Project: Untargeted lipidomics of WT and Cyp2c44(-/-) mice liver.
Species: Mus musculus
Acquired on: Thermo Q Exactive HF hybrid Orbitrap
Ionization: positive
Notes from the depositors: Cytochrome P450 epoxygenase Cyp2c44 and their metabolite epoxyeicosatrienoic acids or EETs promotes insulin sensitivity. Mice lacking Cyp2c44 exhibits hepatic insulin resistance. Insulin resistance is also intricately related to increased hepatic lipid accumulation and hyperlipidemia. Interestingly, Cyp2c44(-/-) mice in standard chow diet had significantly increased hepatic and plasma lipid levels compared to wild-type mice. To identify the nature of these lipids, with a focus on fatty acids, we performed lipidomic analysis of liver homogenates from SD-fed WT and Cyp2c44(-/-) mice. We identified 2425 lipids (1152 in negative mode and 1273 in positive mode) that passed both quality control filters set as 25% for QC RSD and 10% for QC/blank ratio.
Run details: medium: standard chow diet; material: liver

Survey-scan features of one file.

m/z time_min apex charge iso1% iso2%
496.3390 7.68 1.5e6 - - -
762.4739 7.68 1.5e6 - - -
760.5283 7.68 1.3e6 - - -
215.1794 7.68 1.2e6 - - -
587.5003 7.68 1.2e6 - - -
610.4336 7.68 9.3e5 - - -
860.5200 7.68 8.8e5 - - -
425.3599 7.69 6.6e6 1 32 -
874.5399 7.69 6.0e6 1 51 -
420.4044 7.69 5.1e6 - - -
471.2865 7.69 4.9e6 1 32 -
406.3310 7.69 2.5e6 - - -
806.5712 7.69 2.3e6 - - -
301.2161 7.69 1.8e6 - - -
565.5193 7.69 1.3e6 - - -
597.4516 7.69 1.2e6 - - -
609.4133 7.69 1.1e6 - - -
876.6112 7.69 9.4e5 - - -
582.5456 7.70 6.8e6 1 42 9
654.4945 7.70 4.5e6 1 47 -
650.5360 7.70 3.3e6 1 39 -
726.5082 7.70 2.8e6 1 47 -
887.6382 7.70 2.5e6 1 62 -
660.5126 7.70 2.4e6 - - -
872.5759 7.70 2.1e6 - - -
870.5600 7.70 2.1e6 1 54 -
928.6279 7.70 2.0e6 - - -
615.4988 7.70 1.7e6 - - -
652.5881 7.70 1.4e6 - - -
585.4131 7.70 1.3e6 - - -
615.4634 7.70 1.0e6 - - -
423.3464 7.70 9.9e5 - - -
621.4358 7.72 5.6e6 1 41 -
590.4782 7.72 3.3e6 - - -
686.4853 7.72 1.7e6 1 37 -
816.5198 7.72 1.3e6 - - -
317.2110 7.72 1.3e6 - - -
664.4793 7.72 1.2e6 - - -
696.6146 7.72 1.0e6 - - -
455.3281 7.72 9.9e5 - - -
275.2005 7.72 9.4e5 - - -
647.5124 7.72 9.1e5 - - -
1070.7853 7.73 2.6e6 1 63 26
562.4497 7.73 2.6e6 - - -
405.7854 7.73 1.6e6 - - -
627.3613 7.73 1.3e6 - - -
489.3120 7.73 1.1e6 - - -
624.5575 7.73 1.0e6 - - -
513.4308 7.73 1.0e6 - - -
538.5198 7.73 1.0e6 - - -
299.2005 7.75 3.9e6 1 24 -
519.5125 7.75 2.6e6 - - -
906.5744 7.75 2.4e6 - - -
537.5236 7.75 2.2e6 - - -
670.4905 7.75 2.2e6 - - -
668.6183 7.75 1.6e6 - - -
456.3495 7.75 1.5e6 - - -
762.5077 7.76 7.0e6 1 44 -
888.5765 7.76 5.5e6 1 55 -
788.5462 7.76 5.2e6 1 38 -
673.5287 7.76 2.1e6 1 60 -
564.5348 7.76 2.0e6 - - -
648.5199 7.76 1.9e6 1 38 -
631.4948 7.76 1.1e6 - - -
808.5878 7.76 1.0e6 - - -
237.0830 7.76 1.0e6 - - -
555.4408 7.77 7.8e6 1 40 -
806.5340 7.77 7.3e6 1 54 -
623.5051 7.77 3.5e6 - - -
315.1954 7.77 2.8e6 - - -
738.5080 7.77 2.4e6 1 45 -
1114.7832 7.77 1.7e6 - - -
681.4283 7.77 1.7e6 - - -
255.1742 7.77 1.5e6 - - -
537.4298 7.77 1.1e6 - - -
825.5473 7.77 9.3e5 - - -
842.5356 7.77 9.0e5 - - -
842.5918 7.79 5.9e6 1 48 -
538.4014 7.79 5.2e6 1 36 -
764.5233 7.79 4.9e6 1 44 -
812.5813 7.79 4.0e6 1 54 -
665.4337 7.79 3.7e6 - - -
587.4668 7.79 3.7e6 1 49 -
482.4925 7.79 2.5e6 1 32 -
454.3883 7.79 2.3e6 - - -
782.5754 7.79 2.1e6 1 48 -
1128.7980 7.79 1.5e6 - - -
710.4548 7.79 1.4e6 1 59 -
670.4640 7.79 1.4e6 - - -
207.1741 7.79 1.2e6 - - -
603.4614 7.79 9.7e5 - - -
814.5603 7.80 8.5e6 1 44 -
702.5078 7.80 6.9e6 1 40 -
552.5340 7.80 6.2e6 1 40 -
924.5612 7.80 5.0e6 1 56 -
790.5390 7.80 3.0e6 1 46 -
480.4042 7.80 1.4e6 - - -
758.5354 7.80 9.9e5 - - -
622.5776 7.80 9.7e5 - - -
283.2054 7.81 8.3e6 - - -
